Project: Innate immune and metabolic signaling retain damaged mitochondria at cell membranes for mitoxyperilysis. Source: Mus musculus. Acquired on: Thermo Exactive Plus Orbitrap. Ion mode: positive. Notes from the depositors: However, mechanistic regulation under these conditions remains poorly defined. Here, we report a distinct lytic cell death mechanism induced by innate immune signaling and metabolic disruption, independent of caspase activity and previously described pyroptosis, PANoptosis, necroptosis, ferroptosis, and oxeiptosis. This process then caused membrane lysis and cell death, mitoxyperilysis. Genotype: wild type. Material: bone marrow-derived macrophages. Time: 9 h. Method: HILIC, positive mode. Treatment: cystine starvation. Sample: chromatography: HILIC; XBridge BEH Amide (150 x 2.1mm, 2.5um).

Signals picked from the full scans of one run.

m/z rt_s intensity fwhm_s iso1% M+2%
257.189 84 4.4e5 184 - -
124.124 84 3.8e5 16 - -
153.077 84 3.6e5 166 - -
371.314 84 2.6e5 138 - -
179.092 86 2.8e6 210 - -
125.082 86 2.4e6 41 - -
136.087 86 1.8e6 222 8 -
176.105 86 1.5e6 67 9 -
312.288 86 1.2e6 92 21 -
124.076 86 1.1e6 11 - -
124.050 86 1.1e6 30 - -
137.082 86 7.0e5 136 - -
265.252 86 6.2e5 143 - -
126.102 86 6.2e5 212 - -
299.293 86 4.4e5 157 - -
190.108 86 3.5e5 117 - -
237.221 86 3.4e5 122 - -
245.189 86 2.7e5 159 - -
148.087 86 2.6e5 117 - -
259.205 86 2.3e5 136 - -
135.079 88 1.2e6 78 - -
126.066 88 9.3e5 145 - -
96.068 88 5.1e5 90 - -
160.074 88 3.3e5 184 - -
326.268 88 2.8e5 168 - -
140.058 88 2.4e5 23 - -
238.227 97 2.4e5 16 - -
269.247 100 1.8e6 157 - -
202.108 100 1.3e6 208 - -
145.122 100 1.0e6 224 - -
149.094 100 6.8e5 106 - -
238.154 100 6.8e5 210 16 -
162.090 100 5.3e5 208 - -
100.039 100 4.3e5 108 - -
229.158 100 3.9e5 157 19 -
124.122 100 3.2e5 11 - -
68.037 100 2.8e5 99 - -
123.043 100 2.7e5 14 - -
140.077 100 2.5e5 87 - -
137.095 102 2.4e6 222 - -
99.079 102 1.7e6 41 - -
156.076 102 8.4e5 152 - -
97.063 102 4.4e5 94 - -
86.036 102 3.3e5 101 - -
124.076 104 1.3e6 14 - -
83.049 104 7.6e5 127 - -
169.084 107 2.8e5 94 - -
123.115 107 2.6e5 92 - -
74.113 109 3.5e5 16 - -
112.050 111 3.1e6 159 4 -
98.047 111 1.9e6 152 - -
113.071 111 1.2e6 208 - -
94.052 111 8.1e5 35 - -
96.055 111 6.0e5 94 - -
124.123 111 5.3e5 23 - -
83.024 111 5.2e5 23 - -
125.071 111 4.2e5 99 - -
66.034 111 3.0e5 85 - -
108.068 111 2.9e5 115 - -
83.036 111 2.8e5 16 - -
238.227 111 2.4e5 32 - -
109.063 111 2.4e5 46 - -
82.072 111 2.4e5 37 - -
206.103 111 2.3e5 67 - -
124.076 114 1.3e6 28 - -
295.262 114 5.9e5 219 - -
100.058 114 5.2e5 215 - -
111.066 114 5.0e5 157 - -
243.173 114 4.7e5 159 - -
165.113 114 3.4e5 159 - -
420.317 114 3.0e5 194 - -
120.056 116 1.1e6 208 11 -
243.170 116 1.1e6 201 - -
121.063 116 8.5e5 201 - -
69.045 116 3.7e5 152 - -
270.250 116 3.5e5 134 - -
61.048 116 3.5e5 127 - -
82.042 116 3.3e5 150 - -
329.158 116 3.1e5 196 - -
433.330 116 3.1e5 161 29 -
84.044 116 2.7e5 152 - -
404.235 116 2.4e5 164 - -
134.071 116 2.4e5 106 - -
178.108 116 2.2e5 122 - -
68.049 118 1.6e6 108 - -
161.082 118 1.6e6 187 - -
165.077 118 1.3e6 92 - -
166.108 118 4.9e5 76 - -
170.096 118 4.5e5 191 16 -
112.063 118 4.0e5 113 - -
125.093 121 3.4e5 25 - -
181.108 121 3.4e5 154 - -
138.066 123 1.2e6 219 - -
149.023 123 2.9e5 161 - -
123.043 123 2.8e5 23 - -
82.033 123 2.5e5 23 - -
243.134 123 2.2e5 97 - -
100.050 125 3.0e5 152 - -
97.039 125 2.8e5 212 - -
136.021 134 2.2e5 212 - -
74.113 139 3.6e5 35 - -
74.079 144 4.5e5 23 - -
84.056 148 2.9e6 19 - -
82.048 148 1.7e6 16 - -
124.076 148 1.3e6 28 - -
95.024 148 6.6e5 134 - -
72.044 148 5.8e5 145 - -
122.071 151 1.7e6 210 - -
124.050 151 1.2e6 14 - -
95.060 151 7.6e5 152 - -
124.123 157 3.6e5 37 - -
124.050 160 6.9e5 9 - -
126.087 160 2.7e5 113 - -
74.080 162 4.0e5 35 - -
156.174 164 2.4e6 495 - -
238.227 164 2.4e5 62 - -
126.087 167 2.2e5 18 - -
124.076 169 1.5e6 25 - -
142.061 174 4.1e5 171 - -
126.093 176 5.3e5 74 - -
141.102 178 2.5e5 170 - -
82.048 185 1.7e6 21 - -
76.039 185 1.1e6 90 - -
124.051 185 7.4e5 25 - -
82.072 185 2.6e5 32 - -
124.112 187 1.0e6 131 12 -
157.170 187 6.3e5 407 - -
127.123 187 5.1e5 301 - -
74.080 187 4.5e5 14 - -
121.028 187 4.0e5 7 - -
424.210 187 3.0e5 16 25 -
99.100 187 2.6e5 268 - -
87.055 187 2.4e5 81 - -
60.056 187 2.3e5 32 - -
350.137 187 2.2e5 11 - -
251.069 190 3.0e6 16 15 -
147.080 190 1.7e6 16 9 -
397.138 190 1.6e6 16 23 -
367.164 190 8.0e5 18 26 -
358.127 190 5.9e5 18 26 -
74.113 190 4.2e5 18 - -
307.095 190 3.4e5 16 - -
331.093 190 3.3e5 16 - -
425.169 190 3.0e5 16 - -
634.241 192 4.2e5 11 39 -
368.159 192 3.0e5 16 - -
312.288 194 6.4e5 30 - -
165.138 194 4.9e5 132 - -
121.028 194 3.4e5 11 - -
124.076 197 1.5e6 14 - -
166.097 197 9.9e5 224 - -
124.123 197 4.8e5 32 - -
74.113 197 3.5e5 34 - -
123.115 197 2.9e5 74 - -
263.236 197 2.2e5 113 - -
107.060 199 2.7e6 32 - -
83.049 199 8.4e5 56 - -
164.101 199 7.4e5 28 - -
83.024 199 4.9e5 30 - -
79.029 199 4.9e5 118 - -
154.097 199 4.1e5 30 - -
108.068 199 3.1e5 35 - -
68.032 199 2.5e5 28 - -
124.050 206 7.4e5 16 - -
82.033 206 2.5e5 58 - -
124.101 206 2.2e5 32 - -
124.076 208 1.4e6 16 10 -
712.231 210 5.0e5 7 - -
758.218 210 3.2e5 7 - -
638.213 213 2.3e6 14 48 -
564.195 213 7.0e5 7 27 -
593.156 213 3.4e5 9 - -
327.077 213 2.9e5 7 - -
355.068 213 2.8e5 14 - -
681.417 213 2.6e5 9 - -
540.158 213 2.4e5 7 - -
778.550 213 2.2e5 9 56 -
124.050 215 7.8e5 16 - -
721.504 215 3.7e5 9 - -
123.043 215 2.6e5 58 - -
281.050 215 2.6e5 9 - -
764.570 215 2.2e5 14 - -
647.457 217 8.9e5 16 47 -
223.063 220 3.6e5 14 - -
616.382 222 2.9e5 9 - -
318.190 224 3.0e6 7 - -
149.023 224 1.5e6 12 - -
427.263 224 5.7e5 9 - -
279.158 224 5.5e5 7 - -
371.100 224 3.8e5 16 31 -
713.419 227 1.9e6 14 38 -
368.387 227 1.7e6 14 30 -
498.803 227 9.7e5 9 66 -
340.356 227 7.1e5 14 - -
263.127 227 5.2e5 9 - -
277.179 227 4.9e5 9 - -
332.870 227 4.8e5 12 - -
429.234 227 3.5e5 12 - -
297.081 227 2.9e5 7 - -
749.394 227 2.7e5 14 - -
